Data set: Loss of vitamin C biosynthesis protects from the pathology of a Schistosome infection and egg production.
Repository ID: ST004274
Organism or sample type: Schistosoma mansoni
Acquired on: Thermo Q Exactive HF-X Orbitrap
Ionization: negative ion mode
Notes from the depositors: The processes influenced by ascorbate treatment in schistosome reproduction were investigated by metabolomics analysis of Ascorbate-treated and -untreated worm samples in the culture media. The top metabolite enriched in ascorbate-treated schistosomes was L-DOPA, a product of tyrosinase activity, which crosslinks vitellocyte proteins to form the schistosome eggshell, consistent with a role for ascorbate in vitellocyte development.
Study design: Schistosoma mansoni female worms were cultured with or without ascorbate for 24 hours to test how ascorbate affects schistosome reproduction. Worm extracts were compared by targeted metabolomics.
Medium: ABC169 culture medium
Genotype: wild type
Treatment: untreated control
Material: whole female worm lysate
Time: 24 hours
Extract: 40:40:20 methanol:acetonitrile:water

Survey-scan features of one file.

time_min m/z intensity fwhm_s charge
14.19 94.993 3.4e5 12 -
14.21 137.003 1.7e6 35 -
14.21 310.915 1.5e5 111 -
14.21 255.310 1.5e5 22 -
14.25 208.935 9.2e5 117 -
14.25 214.981 6.7e5 127 -
14.25 210.932 3.7e5 118 -
14.25 139.007 1.2e5 62 -
14.25 172.832 1.0e5 28 -
14.27 165.025 1.4e5 12 -
14.28 329.925 1.4e5 69 -
14.30 94.981 1.9e6 20 -
14.30 116.928 1.7e6 12 -
14.30 101.061 1.6e6 16 -
14.30 114.056 1.1e6 17 -
14.30 292.958 3.2e5 107 -
14.30 137.940 2.9e5 15 -
14.30 196.970 1.9e5 129 -
14.32 165.015 3.1e5 20 -
14.32 352.925 1.2e5 21 -
14.34 155.004 2.5e5 39 -
14.36 165.023 3.0e5 30 -
14.36 263.035 2.8e5 86 -
14.36 142.051 1.8e5 191 -
14.36 223.029 1.3e5 80 -
14.38 157.994 1.1e5 36 -
14.40 256.992 7.8e5 117 -
14.40 164.980 4.6e5 5 -
14.40 94.993 3.9e5 16 -
14.40 165.023 2.9e5 23 -
14.40 119.011 1.7e5 23 -
14.40 240.081 1.6e5 30 -
14.40 286.912 1.5e5 72 -
14.40 121.005 1.4e5 24 -
14.40 156.994 1.0e5 8 -
14.42 166.023 3.0e6 12 -
14.42 299.002 1.6e5 98 -
14.44 128.035 1.9e6 16 -
14.44 407.902 2.3e5 97 -
14.46 165.059 4.4e5 20 -
14.46 99.009 1.8e5 17 -
14.48 94.981 1.7e6 6 -
14.48 145.062 3.8e5 133 -
14.50 406.902 1.0e6 111 -
14.50 172.970 3.7e5 126 -
